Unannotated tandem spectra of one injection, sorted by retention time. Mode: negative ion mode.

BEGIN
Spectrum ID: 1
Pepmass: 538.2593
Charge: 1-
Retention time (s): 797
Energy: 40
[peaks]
538.2605 (rel. 100)
71.0506 (rel. 97)
269.7574 (rel. 93)
424.3178 (rel. 83)
END

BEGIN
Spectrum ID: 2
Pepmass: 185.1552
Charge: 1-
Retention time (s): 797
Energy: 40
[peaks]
185.1551 (rel. 100)
185.1161 (rel. 1)
185.1945 (rel. 1)
185.1230 (rel. 1)
185.2106 (rel. 1)
END

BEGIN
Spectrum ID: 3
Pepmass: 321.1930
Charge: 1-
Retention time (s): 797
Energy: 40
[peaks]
321.1927 (rel. 100)
76.9703 (rel. 43)
303.1823 (rel. 41)
150.9893 (rel. 9)
94.9809 (rel. 8)
305.1610 (rel. 6)
287.1511 (rel. 5)
152.9684 (rel. 5)
134.9943 (rel. 4)
74.9910 (rel. 3)
END

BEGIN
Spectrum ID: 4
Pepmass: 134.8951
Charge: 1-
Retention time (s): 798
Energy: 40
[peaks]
134.8950 (rel. 100)
99.9261 (rel. 6)
117.9194 (rel. 1)
END

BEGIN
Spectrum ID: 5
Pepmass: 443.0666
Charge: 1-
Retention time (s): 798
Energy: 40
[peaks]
260.8262 (rel. 100)
177.9041 (rel. 89)
443.0604 (rel. 74)
END

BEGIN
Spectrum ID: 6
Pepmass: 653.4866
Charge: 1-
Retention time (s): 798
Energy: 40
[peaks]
59.0140 (rel. 100)
112.0420 (rel. 54)
229.0755 (rel. 45)
74.9948 (rel. 42)
END

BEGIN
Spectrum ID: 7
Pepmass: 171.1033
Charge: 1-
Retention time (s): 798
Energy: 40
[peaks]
171.1033 (rel. 100)
97.1239 (rel. 5)
END

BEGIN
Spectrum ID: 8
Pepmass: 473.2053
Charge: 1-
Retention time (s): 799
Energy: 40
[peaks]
73.0748 (rel. 100)
221.1659 (rel. 90)
302.2917 (rel. 86)
93.9772 (rel. 78)
END

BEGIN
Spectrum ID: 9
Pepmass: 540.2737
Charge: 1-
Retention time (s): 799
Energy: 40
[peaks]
386.7715 (rel. 100)
101.1359 (rel. 93)
74.9342 (rel. 87)
106.9568 (rel. 87)
END

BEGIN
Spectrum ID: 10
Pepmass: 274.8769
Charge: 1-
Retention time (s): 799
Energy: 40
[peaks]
142.9252 (rel. 100)
130.0177 (rel. 53)
260.8605 (rel. 37)
242.8504 (rel. 32)
144.0332 (rel. 27)
131.0133 (rel. 19)
231.0507 (rel. 16)
145.0287 (rel. 11)
129.0218 (rel. 10)
143.0373 (rel. 9)
END

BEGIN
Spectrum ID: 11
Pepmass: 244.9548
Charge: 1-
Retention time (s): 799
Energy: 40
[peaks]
142.9253 (rel. 100)
244.9556 (rel. 46)
143.9255 (rel. 5)
170.9368 (rel. 2)
END

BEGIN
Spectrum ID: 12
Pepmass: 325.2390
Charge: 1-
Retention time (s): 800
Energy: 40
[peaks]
325.2351 (rel. 100)
263.2370 (rel. 48)
96.9604 (rel. 45)
307.1387 (rel. 30)
307.2281 (rel. 30)
129.9055 (rel. 25)
308.1637 (rel. 25)
172.9489 (rel. 23)
155.0783 (rel. 21)
81.0645 (rel. 21)
END

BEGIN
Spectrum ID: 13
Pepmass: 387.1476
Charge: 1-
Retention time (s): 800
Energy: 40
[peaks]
116.9288 (rel. 100)
387.1480 (rel. 57)
343.1405 (rel. 35)
302.2765 (rel. 25)
101.1384 (rel. 24)
313.3099 (rel. 20)
210.8073 (rel. 19)
END

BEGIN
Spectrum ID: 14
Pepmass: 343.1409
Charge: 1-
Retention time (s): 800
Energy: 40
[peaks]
343.1401 (rel. 100)
142.9254 (rel. 54)
177.9039 (rel. 42)
99.9263 (rel. 34)
141.9293 (rel. 32)
115.9210 (rel. 25)
194.9067 (rel. 19)
176.9308 (rel. 12)
174.9541 (rel. 11)
END

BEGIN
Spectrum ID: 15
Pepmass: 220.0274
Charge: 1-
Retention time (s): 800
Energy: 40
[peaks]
220.0272 (rel. 100)
89.0023 (rel. 9)
143.9256 (rel. 6)
88.0060 (rel. 5)
117.9289 (rel. 4)
202.8536 (rel. 3)
202.0173 (rel. 3)
142.9260 (rel. 2)
87.0068 (rel. 2)
176.0202 (rel. 2)
END

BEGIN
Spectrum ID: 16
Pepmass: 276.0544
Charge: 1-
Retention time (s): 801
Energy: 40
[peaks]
131.0141 (rel. 100)
130.0174 (rel. 80)
276.0536 (rel. 45)
145.0296 (rel. 40)
144.0332 (rel. 34)
232.0464 (rel. 23)
58.0299 (rel. 14)
143.9247 (rel. 14)
142.9251 (rel. 12)
261.8615 (rel. 12)
END

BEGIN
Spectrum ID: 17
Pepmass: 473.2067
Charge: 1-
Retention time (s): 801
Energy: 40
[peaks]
356.2114 (rel. 100)
175.8474 (rel. 90)
147.9719 (rel. 86)
224.2501 (rel. 83)
281.0602 (rel. 82)
135.8542 (rel. 80)
END

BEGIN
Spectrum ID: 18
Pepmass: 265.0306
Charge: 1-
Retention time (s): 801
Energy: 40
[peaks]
133.0096 (rel. 100)
265.0326 (rel. 25)
221.0234 (rel. 21)
131.0144 (rel. 20)
247.0219 (rel. 8)
142.9250 (rel. 5)
END

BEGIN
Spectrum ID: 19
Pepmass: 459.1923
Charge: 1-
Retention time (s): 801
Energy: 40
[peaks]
154.9477 (rel. 100)
302.2964 (rel. 49)
399.1703 (rel. 45)
208.8771 (rel. 24)
214.9156 (rel. 21)
END

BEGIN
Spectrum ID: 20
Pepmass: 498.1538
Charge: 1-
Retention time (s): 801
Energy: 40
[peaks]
456.1404 (rel. 100)
438.1334 (rel. 84)
302.2994 (rel. 40)
171.1614 (rel. 32)
412.1524 (rel. 32)
471.5341 (rel. 27)
68.9868 (rel. 26)
END

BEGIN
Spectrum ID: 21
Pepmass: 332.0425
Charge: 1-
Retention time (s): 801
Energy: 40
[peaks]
332.0430 (rel. 100)
142.9256 (rel. 95)
302.2838 (rel. 70)
288.0346 (rel. 33)
178.0103 (rel. 31)
79.9548 (rel. 22)
END

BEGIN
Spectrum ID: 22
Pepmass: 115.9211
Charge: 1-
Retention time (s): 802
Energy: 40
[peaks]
115.9210 (rel. 100)
99.9261 (rel. 39)
100.9264 (rel. 1)
END

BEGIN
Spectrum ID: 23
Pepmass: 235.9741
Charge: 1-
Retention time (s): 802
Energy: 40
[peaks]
59.0140 (rel. 100)
191.9848 (rel. 8)
235.9740 (rel. 5)
208.9509 (rel. 3)
END

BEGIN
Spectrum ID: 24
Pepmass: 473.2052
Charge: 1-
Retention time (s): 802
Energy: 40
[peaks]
172.9568 (rel. 100)
56.0589 (rel. 90)
101.1381 (rel. 87)
110.0012 (rel. 84)
END

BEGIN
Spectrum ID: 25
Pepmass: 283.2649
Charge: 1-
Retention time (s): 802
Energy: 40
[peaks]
283.2647 (rel. 100)
183.0122 (rel. 3)
END

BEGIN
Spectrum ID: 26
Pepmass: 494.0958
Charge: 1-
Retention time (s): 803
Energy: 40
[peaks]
200.8598 (rel. 100)
99.9260 (rel. 59)
297.2446 (rel. 37)
411.3528 (rel. 29)
165.0932 (rel. 28)
END

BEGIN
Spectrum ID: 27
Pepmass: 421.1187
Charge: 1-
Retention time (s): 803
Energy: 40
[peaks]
421.1186 (rel. 100)
302.2768 (rel. 33)
251.9223 (rel. 21)
233.9123 (rel. 15)
237.8686 (rel. 14)
261.9428 (rel. 13)
99.9257 (rel. 13)
158.1511 (rel. 12)
383.1380 (rel. 11)
72.8954 (rel. 11)
END

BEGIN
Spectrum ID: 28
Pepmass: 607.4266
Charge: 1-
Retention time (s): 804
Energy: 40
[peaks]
59.0139 (rel. 100)
547.4038 (rel. 62)
102.0451 (rel. 47)
302.2973 (rel. 46)
111.0297 (rel. 39)
303.1849 (rel. 39)
129.8693 (rel. 36)
END

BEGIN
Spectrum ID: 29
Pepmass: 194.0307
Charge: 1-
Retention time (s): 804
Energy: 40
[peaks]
176.0196 (rel. 100)
53.4720 (rel. 81)
90.6031 (rel. 79)
87.8332 (rel. 70)
104.3545 (rel. 69)
END

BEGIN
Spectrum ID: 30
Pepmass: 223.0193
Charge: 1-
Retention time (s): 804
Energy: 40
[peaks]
223.0218 (rel. 100)
179.0123 (rel. 19)
136.9025 (rel. 12)
99.1043 (rel. 11)
END

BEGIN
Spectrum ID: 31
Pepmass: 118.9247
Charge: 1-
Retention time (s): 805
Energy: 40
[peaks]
118.9246 (rel. 100)
101.9244 (rel. 4)
99.9261 (rel. 3)
END

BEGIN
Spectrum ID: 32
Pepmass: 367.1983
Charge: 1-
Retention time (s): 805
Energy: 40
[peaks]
80.9653 (rel. 100)
302.2911 (rel. 83)
174.8910 (rel. 65)
142.9251 (rel. 58)
134.9254 (rel. 43)
END

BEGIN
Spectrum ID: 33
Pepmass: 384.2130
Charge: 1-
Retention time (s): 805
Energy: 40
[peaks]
59.0140 (rel. 100)
302.2754 (rel. 25)
60.0171 (rel. 15)
324.1973 (rel. 11)
221.8604 (rel. 11)
381.4207 (rel. 10)
61.0182 (rel. 10)
65.9501 (rel. 9)
83.1076 (rel. 9)
END

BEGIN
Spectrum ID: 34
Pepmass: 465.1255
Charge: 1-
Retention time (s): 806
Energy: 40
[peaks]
465.1238 (rel. 100)
421.1186 (rel. 59)
116.9288 (rel. 56)
142.9253 (rel. 34)
419.9062 (rel. 30)
166.8131 (rel. 30)
461.2303 (rel. 29)
END

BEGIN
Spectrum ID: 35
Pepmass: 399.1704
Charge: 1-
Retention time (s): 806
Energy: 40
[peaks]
154.9478 (rel. 100)
399.1699 (rel. 12)
172.9583 (rel. 8)
381.1606 (rel. 2)
383.1397 (rel. 2)
END

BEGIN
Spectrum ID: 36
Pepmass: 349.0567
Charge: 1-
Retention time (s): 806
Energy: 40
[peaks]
218.0311 (rel. 100)
280.8575 (rel. 61)
142.9246 (rel. 60)
146.0391 (rel. 59)
END

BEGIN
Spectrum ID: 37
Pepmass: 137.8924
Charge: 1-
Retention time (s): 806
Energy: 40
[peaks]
137.8920 (rel. 100)
102.3398 (rel. 16)
84.8718 (rel. 15)
100.8200 (rel. 14)
86.0585 (rel. 14)
101.2681 (rel. 12)
60.1400 (rel. 12)
END

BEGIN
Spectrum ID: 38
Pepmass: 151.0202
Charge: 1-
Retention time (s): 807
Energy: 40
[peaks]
131.0140 (rel. 100)
132.0131 (rel. 23)
136.0168 (rel. 17)
151.0207 (rel. 10)
118.8999 (rel. 6)
73.0618 (rel. 6)
78.0088 (rel. 5)
END

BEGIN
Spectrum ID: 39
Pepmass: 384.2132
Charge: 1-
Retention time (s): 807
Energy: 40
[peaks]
59.0140 (rel. 100)
366.1278 (rel. 11)
235.9714 (rel. 10)
110.1381 (rel. 10)
186.9816 (rel. 9)
END

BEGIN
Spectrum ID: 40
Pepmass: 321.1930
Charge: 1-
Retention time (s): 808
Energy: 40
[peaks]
321.1928 (rel. 100)
303.1822 (rel. 44)
76.9703 (rel. 43)
94.9809 (rel. 9)
150.9891 (rel. 9)
305.1615 (rel. 7)
287.1513 (rel. 6)
134.9941 (rel. 4)
74.9910 (rel. 4)
152.9687 (rel. 3)
END

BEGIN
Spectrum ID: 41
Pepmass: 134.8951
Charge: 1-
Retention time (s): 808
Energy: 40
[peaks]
134.8951 (rel. 100)
99.9261 (rel. 6)
120.9773 (rel. 1)
END

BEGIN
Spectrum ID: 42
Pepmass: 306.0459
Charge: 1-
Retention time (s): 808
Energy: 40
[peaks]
288.0356 (rel. 100)
174.0243 (rel. 81)
175.0211 (rel. 66)
131.0143 (rel. 23)
306.0459 (rel. 21)
130.0179 (rel. 15)
262.0390 (rel. 15)
302.2900 (rel. 10)
218.0300 (rel. 8)
120.9436 (rel. 7)
END

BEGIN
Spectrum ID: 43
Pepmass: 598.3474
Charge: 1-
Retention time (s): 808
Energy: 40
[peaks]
302.2917 (rel. 100)
128.0359 (rel. 76)
199.0727 (rel. 63)
101.1364 (rel. 61)
155.0824 (rel. 54)
55.9845 (rel. 49)
295.8033 (rel. 48)
505.3997 (rel. 45)
292.0742 (rel. 43)
85.0671 (rel. 41)
END

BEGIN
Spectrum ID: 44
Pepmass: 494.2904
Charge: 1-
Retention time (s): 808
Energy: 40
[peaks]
297.2440 (rel. 100)
494.2876 (rel. 36)
279.2305 (rel. 25)
99.9261 (rel. 18)
101.9419 (rel. 18)
208.2600 (rel. 17)
105.0692 (rel. 16)
52.0503 (rel. 16)
206.2070 (rel. 16)
END

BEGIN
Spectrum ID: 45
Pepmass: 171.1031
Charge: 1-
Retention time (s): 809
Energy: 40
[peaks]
171.1031 (rel. 100)
127.1136 (rel. 7)
END

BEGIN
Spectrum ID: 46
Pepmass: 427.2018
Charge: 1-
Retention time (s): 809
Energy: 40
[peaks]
182.9796 (rel. 100)
168.9627 (rel. 64)
250.1457 (rel. 39)
154.9480 (rel. 34)
145.8711 (rel. 31)
END

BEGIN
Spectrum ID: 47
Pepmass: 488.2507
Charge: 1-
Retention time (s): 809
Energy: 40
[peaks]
202.0916 (rel. 100)
262.9588 (rel. 85)
74.0727 (rel. 85)
130.0164 (rel. 84)
454.5386 (rel. 83)
345.0786 (rel. 82)
98.8897 (rel. 75)
END

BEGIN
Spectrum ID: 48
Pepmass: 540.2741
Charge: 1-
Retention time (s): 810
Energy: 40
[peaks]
540.2729 (rel. 100)
302.3027 (rel. 78)
270.1447 (rel. 61)
282.7318 (rel. 59)
121.0421 (rel. 48)
END

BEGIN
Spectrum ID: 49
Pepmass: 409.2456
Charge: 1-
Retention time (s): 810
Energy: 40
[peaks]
302.3070 (rel. 100)
59.0139 (rel. 80)
365.1103 (rel. 42)
END

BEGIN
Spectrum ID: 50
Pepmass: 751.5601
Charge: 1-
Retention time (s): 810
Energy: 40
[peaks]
751.5526 (rel. 100)
708.2407 (rel. 52)
463.5466 (rel. 46)
708.5794 (rel. 41)
92.0487 (rel. 40)
239.2787 (rel. 39)
116.1413 (rel. 38)
END

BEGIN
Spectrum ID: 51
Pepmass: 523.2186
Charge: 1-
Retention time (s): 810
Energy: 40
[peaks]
505.2097 (rel. 100)
139.1160 (rel. 82)
75.9396 (rel. 72)
84.9937 (rel. 71)
END

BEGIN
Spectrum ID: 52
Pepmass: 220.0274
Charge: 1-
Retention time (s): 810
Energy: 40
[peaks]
220.0271 (rel. 100)
89.0024 (rel. 8)
88.0061 (rel. 5)
143.9248 (rel. 4)
117.9292 (rel. 3)
202.8512 (rel. 3)
118.9249 (rel. 2)
202.0164 (rel. 2)
86.0104 (rel. 2)
176.0209 (rel. 2)
END

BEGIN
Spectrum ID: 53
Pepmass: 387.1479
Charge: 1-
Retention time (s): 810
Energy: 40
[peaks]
116.9286 (rel. 100)
387.1486 (rel. 50)
343.1407 (rel. 39)
302.2878 (rel. 17)
142.9247 (rel. 16)
91.0222 (rel. 14)
74.0787 (rel. 11)
END

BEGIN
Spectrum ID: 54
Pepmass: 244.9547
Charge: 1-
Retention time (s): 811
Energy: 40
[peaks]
142.9253 (rel. 100)
244.9552 (rel. 54)
143.9261 (rel. 8)
END

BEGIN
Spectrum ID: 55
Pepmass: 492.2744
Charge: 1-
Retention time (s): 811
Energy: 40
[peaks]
295.2283 (rel. 100)
322.9279 (rel. 17)
302.2733 (rel. 17)
336.8697 (rel. 15)
401.8585 (rel. 15)
80.9666 (rel. 14)
END

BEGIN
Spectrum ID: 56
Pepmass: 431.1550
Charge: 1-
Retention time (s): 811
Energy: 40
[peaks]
160.9356 (rel. 100)
116.9289 (rel. 92)
142.9252 (rel. 62)
431.1530 (rel. 43)
164.0735 (rel. 32)
139.9165 (rel. 29)
222.1377 (rel. 29)
100.0649 (rel. 28)
70.0277 (rel. 28)
124.8853 (rel. 28)
END

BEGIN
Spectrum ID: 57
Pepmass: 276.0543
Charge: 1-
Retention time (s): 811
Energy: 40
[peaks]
131.0142 (rel. 100)
130.0175 (rel. 72)
145.0304 (rel. 49)
276.0540 (rel. 48)
232.0476 (rel. 33)
144.0334 (rel. 30)
142.9262 (rel. 19)
258.0433 (rel. 16)
233.0460 (rel. 13)
143.9250 (rel. 11)
END

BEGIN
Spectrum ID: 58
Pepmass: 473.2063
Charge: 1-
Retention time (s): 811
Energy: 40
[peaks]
457.2453 (rel. 100)
265.0396 (rel. 97)
83.9768 (rel. 80)
END

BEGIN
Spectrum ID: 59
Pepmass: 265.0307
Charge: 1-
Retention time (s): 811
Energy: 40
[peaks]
133.0096 (rel. 100)
221.0237 (rel. 21)
265.0320 (rel. 21)
131.0140 (rel. 18)
247.0212 (rel. 7)
132.0135 (rel. 6)
142.9250 (rel. 6)
210.0293 (rel. 5)
96.9610 (rel. 5)
244.8044 (rel. 5)
END

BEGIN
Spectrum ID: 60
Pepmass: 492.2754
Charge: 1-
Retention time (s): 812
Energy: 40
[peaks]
295.2288 (rel. 100)
302.3037 (rel. 26)
492.2789 (rel. 21)
302.2676 (rel. 15)
129.9122 (rel. 14)
END

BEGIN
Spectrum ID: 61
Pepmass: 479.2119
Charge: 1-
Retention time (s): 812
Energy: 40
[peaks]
479.2155 (rel. 100)
186.8900 (rel. 46)
386.8930 (rel. 45)
397.2596 (rel. 39)
END

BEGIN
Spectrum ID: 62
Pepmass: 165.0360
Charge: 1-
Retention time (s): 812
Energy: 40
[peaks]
145.0301 (rel. 100)
118.9249 (rel. 49)
149.0098 (rel. 33)
123.9129 (rel. 24)
144.9240 (rel. 24)
52.0386 (rel. 21)
END

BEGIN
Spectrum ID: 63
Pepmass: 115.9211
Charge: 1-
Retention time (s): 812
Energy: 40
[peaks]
115.9210 (rel. 100)
99.9261 (rel. 40)
100.9262 (rel. 1)
END

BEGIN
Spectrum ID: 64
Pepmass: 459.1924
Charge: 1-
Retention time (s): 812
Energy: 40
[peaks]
154.9479 (rel. 100)
302.2920 (rel. 55)
399.1691 (rel. 37)
214.9136 (rel. 33)
149.1378 (rel. 20)
50.9400 (rel. 20)
95.0633 (rel. 15)
END

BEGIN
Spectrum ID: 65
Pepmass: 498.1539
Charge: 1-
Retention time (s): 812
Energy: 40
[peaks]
456.1435 (rel. 100)
438.1313 (rel. 50)
302.2785 (rel. 26)
414.1349 (rel. 21)
222.0710 (rel. 18)
128.0057 (rel. 17)
412.5020 (rel. 16)
101.1382 (rel. 16)
394.4638 (rel. 16)
END

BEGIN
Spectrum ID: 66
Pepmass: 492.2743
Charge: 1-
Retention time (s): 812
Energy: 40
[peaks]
295.2279 (rel. 100)
302.2901 (rel. 34)
492.2776 (rel. 24)
291.7800 (rel. 18)
110.0714 (rel. 16)
172.7977 (rel. 16)
333.2441 (rel. 15)
173.2159 (rel. 14)
END

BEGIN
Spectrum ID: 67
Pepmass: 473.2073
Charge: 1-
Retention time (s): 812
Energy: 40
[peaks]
197.1660 (rel. 100)
298.7913 (rel. 99)
172.9520 (rel. 93)
85.0264 (rel. 91)
58.9166 (rel. 87)
END

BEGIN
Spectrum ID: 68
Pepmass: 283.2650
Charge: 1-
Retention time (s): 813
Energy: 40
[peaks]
283.2646 (rel. 100)
265.2183 (rel. 1)
END

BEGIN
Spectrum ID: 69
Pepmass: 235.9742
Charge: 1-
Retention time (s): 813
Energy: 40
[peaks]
59.0140 (rel. 100)
191.9846 (rel. 7)
235.9741 (rel. 5)
208.9511 (rel. 2)
END

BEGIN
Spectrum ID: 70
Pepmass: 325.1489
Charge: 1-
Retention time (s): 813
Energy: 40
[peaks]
325.1483 (rel. 100)
307.1408 (rel. 20)
261.1861 (rel. 14)
80.9672 (rel. 6)
129.9058 (rel. 6)
149.1322 (rel. 5)
61.9400 (rel. 5)
END

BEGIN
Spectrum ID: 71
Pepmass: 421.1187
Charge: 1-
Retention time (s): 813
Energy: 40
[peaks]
421.1165 (rel. 100)
251.9218 (rel. 27)
237.8699 (rel. 25)
302.3130 (rel. 22)
233.9113 (rel. 19)
302.2734 (rel. 18)
261.9422 (rel. 14)
99.9262 (rel. 13)
236.8653 (rel. 11)
210.0054 (rel. 10)
END

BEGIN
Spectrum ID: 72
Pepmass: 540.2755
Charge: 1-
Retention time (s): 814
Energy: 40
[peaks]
302.2740 (rel. 100)
222.9429 (rel. 52)
149.1365 (rel. 45)
153.9157 (rel. 44)
154.1994 (rel. 44)
END

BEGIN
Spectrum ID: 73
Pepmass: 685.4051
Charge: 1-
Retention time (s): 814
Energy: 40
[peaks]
302.2958 (rel. 100)
381.1588 (rel. 62)
187.0368 (rel. 28)
571.7026 (rel. 26)
227.1371 (rel. 25)
138.9796 (rel. 25)
212.1214 (rel. 22)
END

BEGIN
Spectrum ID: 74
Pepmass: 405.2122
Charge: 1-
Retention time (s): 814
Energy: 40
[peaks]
405.2112 (rel. 100)
90.2170 (rel. 88)
61.7006 (rel. 85)
63.2686 (rel. 83)
326.7183 (rel. 76)
96.2202 (rel. 74)
58.3263 (rel. 72)
END

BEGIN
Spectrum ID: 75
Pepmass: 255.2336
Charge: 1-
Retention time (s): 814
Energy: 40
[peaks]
255.2336 (rel. 100)
255.1676 (rel. 1)
END

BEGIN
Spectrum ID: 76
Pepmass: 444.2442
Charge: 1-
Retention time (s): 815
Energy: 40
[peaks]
444.2416 (rel. 100)
302.2981 (rel. 33)
282.2221 (rel. 19)
349.7750 (rel. 18)
356.0608 (rel. 16)
351.7951 (rel. 16)
83.9369 (rel. 15)
315.2733 (rel. 15)
349.7284 (rel. 14)
END

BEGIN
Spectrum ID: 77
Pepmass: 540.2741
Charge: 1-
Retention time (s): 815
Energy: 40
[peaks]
302.2816 (rel. 100)
540.2819 (rel. 77)
103.0841 (rel. 65)
480.1815 (rel. 56)
78.9594 (rel. 56)
172.9614 (rel. 54)
67.9398 (rel. 50)
END

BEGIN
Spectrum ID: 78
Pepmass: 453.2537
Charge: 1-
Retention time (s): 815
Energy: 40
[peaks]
302.2761 (rel. 100)
59.0141 (rel. 72)
94.4146 (rel. 39)
61.1068 (rel. 38)
69.1252 (rel. 38)
81.2962 (rel. 35)
77.9774 (rel. 34)
END

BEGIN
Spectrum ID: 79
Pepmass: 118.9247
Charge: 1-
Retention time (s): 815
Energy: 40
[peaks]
118.9246 (rel. 100)
101.9246 (rel. 3)
99.9260 (rel. 2)
END

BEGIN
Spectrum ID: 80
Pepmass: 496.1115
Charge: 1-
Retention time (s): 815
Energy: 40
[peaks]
200.8593 (rel. 100)
99.9261 (rel. 63)
361.3794 (rel. 8)
149.1381 (rel. 7)
145.9843 (rel. 6)
80.8674 (rel. 5)
END

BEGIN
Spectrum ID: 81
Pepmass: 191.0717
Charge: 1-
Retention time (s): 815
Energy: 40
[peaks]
59.0141 (rel. 100)
148.9393 (rel. 30)
159.0459 (rel. 30)
58.9947 (rel. 21)
END

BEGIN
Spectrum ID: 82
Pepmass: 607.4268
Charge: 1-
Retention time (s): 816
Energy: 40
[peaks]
59.0140 (rel. 100)
302.3100 (rel. 36)
547.4025 (rel. 35)
302.2737 (rel. 33)
209.2422 (rel. 27)
216.7659 (rel. 27)
313.9069 (rel. 23)
END

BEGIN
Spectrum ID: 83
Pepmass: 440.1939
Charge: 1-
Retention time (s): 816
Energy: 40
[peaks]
116.9290 (rel. 100)
440.1923 (rel. 91)
126.9305 (rel. 74)
144.9411 (rel. 52)
115.9211 (rel. 39)
142.9252 (rel. 28)
352.1668 (rel. 28)
302.3026 (rel. 26)
176.9297 (rel. 25)
END

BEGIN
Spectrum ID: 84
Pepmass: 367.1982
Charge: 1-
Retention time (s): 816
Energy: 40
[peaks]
80.9653 (rel. 100)
112.9375 (rel. 43)
142.9254 (rel. 27)
END

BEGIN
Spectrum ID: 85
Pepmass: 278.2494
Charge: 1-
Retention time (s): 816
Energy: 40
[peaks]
278.2501 (rel. 100)
58.0300 (rel. 83)
133.0099 (rel. 56)
132.0137 (rel. 23)
147.0253 (rel. 17)
150.1171 (rel. 14)
180.0136 (rel. 13)
156.0386 (rel. 12)
99.9681 (rel. 11)
END

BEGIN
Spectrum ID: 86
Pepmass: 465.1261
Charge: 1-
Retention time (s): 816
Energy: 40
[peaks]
116.9289 (rel. 100)
465.1253 (rel. 81)
302.2784 (rel. 31)
153.1819 (rel. 31)
421.1160 (rel. 27)
323.8723 (rel. 27)
226.8279 (rel. 26)
54.9803 (rel. 26)
122.0430 (rel. 23)
57.9168 (rel. 22)
END

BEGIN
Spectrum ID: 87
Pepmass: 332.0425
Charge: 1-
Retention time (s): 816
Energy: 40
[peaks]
302.2935 (rel. 100)
142.9254 (rel. 86)
332.0408 (rel. 69)
314.0332 (rel. 64)
85.1021 (rel. 34)
66.9127 (rel. 31)
133.1167 (rel. 30)
END

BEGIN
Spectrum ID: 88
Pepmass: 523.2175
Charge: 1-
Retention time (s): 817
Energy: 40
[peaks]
302.2997 (rel. 100)
116.9293 (rel. 40)
193.2448 (rel. 31)
400.3831 (rel. 30)
442.8358 (rel. 30)
193.1470 (rel. 27)
57.0780 (rel. 25)
END

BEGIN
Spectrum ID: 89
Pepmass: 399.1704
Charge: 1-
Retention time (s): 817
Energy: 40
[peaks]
154.9478 (rel. 100)
399.1707 (rel. 9)
172.9583 (rel. 8)
381.1607 (rel. 4)
383.1391 (rel. 2)
END

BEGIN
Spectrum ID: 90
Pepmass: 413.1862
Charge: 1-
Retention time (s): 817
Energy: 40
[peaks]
168.9635 (rel. 100)
154.9479 (rel. 23)
413.1852 (rel. 17)
186.9741 (rel. 6)
381.1583 (rel. 6)
59.0138 (rel. 4)
107.0379 (rel. 3)
397.1521 (rel. 3)
363.1498 (rel. 3)
395.1721 (rel. 2)
END

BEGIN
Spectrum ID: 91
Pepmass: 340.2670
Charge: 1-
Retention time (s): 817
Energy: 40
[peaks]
302.2992 (rel. 100)
61.0105 (rel. 56)
149.1251 (rel. 34)
END

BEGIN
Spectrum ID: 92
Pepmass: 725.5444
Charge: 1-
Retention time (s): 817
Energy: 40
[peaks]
59.0138 (rel. 100)
302.2784 (rel. 82)
423.3710 (rel. 48)
616.6811 (rel. 45)
466.0870 (rel. 42)
50.9267 (rel. 37)
END

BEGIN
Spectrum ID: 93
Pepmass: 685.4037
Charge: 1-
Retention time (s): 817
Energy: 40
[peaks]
381.1609 (rel. 100)
150.9921 (rel. 48)
425.7092 (rel. 44)
184.1759 (rel. 40)
337.7434 (rel. 39)
END

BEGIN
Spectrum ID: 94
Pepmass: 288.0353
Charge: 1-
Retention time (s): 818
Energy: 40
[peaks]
288.0352 (rel. 100)
142.9254 (rel. 15)
110.2001 (rel. 12)
61.5924 (rel. 11)
80.1716 (rel. 11)
61.7325 (rel. 11)
68.5011 (rel. 10)
86.4861 (rel. 10)
90.2137 (rel. 10)
END

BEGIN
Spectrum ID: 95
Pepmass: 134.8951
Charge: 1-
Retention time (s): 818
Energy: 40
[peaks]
134.8950 (rel. 100)
99.9262 (rel. 6)
120.9771 (rel. 1)
117.9188 (rel. 1)
END

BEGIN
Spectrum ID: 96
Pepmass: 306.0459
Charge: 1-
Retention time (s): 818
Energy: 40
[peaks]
288.0348 (rel. 100)
174.0243 (rel. 86)
175.0209 (rel. 68)
131.0143 (rel. 31)
306.0454 (rel. 22)
130.0177 (rel. 14)
244.0290 (rel. 14)
289.0323 (rel. 12)
302.2857 (rel. 11)
128.9877 (rel. 7)
END

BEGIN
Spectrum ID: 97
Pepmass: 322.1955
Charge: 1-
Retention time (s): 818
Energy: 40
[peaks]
322.1949 (rel. 100)
304.1841 (rel. 42)
76.9703 (rel. 37)
77.9698 (rel. 9)
306.1640 (rel. 8)
94.9810 (rel. 7)
288.1532 (rel. 6)
150.9891 (rel. 5)
151.9893 (rel. 4)
305.1626 (rel. 4)
END

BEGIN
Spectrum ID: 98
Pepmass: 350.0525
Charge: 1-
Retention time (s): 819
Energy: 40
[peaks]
302.2938 (rel. 100)
332.0461 (rel. 75)
218.0318 (rel. 66)
272.2888 (rel. 62)
221.0269 (rel. 62)
260.8105 (rel. 56)
END

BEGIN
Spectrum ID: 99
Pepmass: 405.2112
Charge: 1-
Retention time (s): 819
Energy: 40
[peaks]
405.2138 (rel. 100)
302.2981 (rel. 88)
391.1993 (rel. 47)
286.1626 (rel. 39)
62.0575 (rel. 36)
END

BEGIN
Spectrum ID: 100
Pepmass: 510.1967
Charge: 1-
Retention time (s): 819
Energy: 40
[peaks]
116.9289 (rel. 100)
61.0711 (rel. 31)
142.9245 (rel. 29)
411.0867 (rel. 27)
280.0312 (rel. 26)
72.9024 (rel. 24)
END

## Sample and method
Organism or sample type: Mus musculus
Mass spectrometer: Thermo Q Exactive HF hybrid Orbitrap
Preparation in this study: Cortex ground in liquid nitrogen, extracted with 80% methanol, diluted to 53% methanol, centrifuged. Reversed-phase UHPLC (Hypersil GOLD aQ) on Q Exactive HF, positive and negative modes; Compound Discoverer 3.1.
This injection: strain: FVB129 (wild-type control for FMR1); genotype: wild type; material: anterior cingulate cortex; chromatography: Reversed phase; Thermo Hypersil GOLD aQ (100 x 2.1mm,1.9um); sample source: Anterior Cingulate Cortex
Project: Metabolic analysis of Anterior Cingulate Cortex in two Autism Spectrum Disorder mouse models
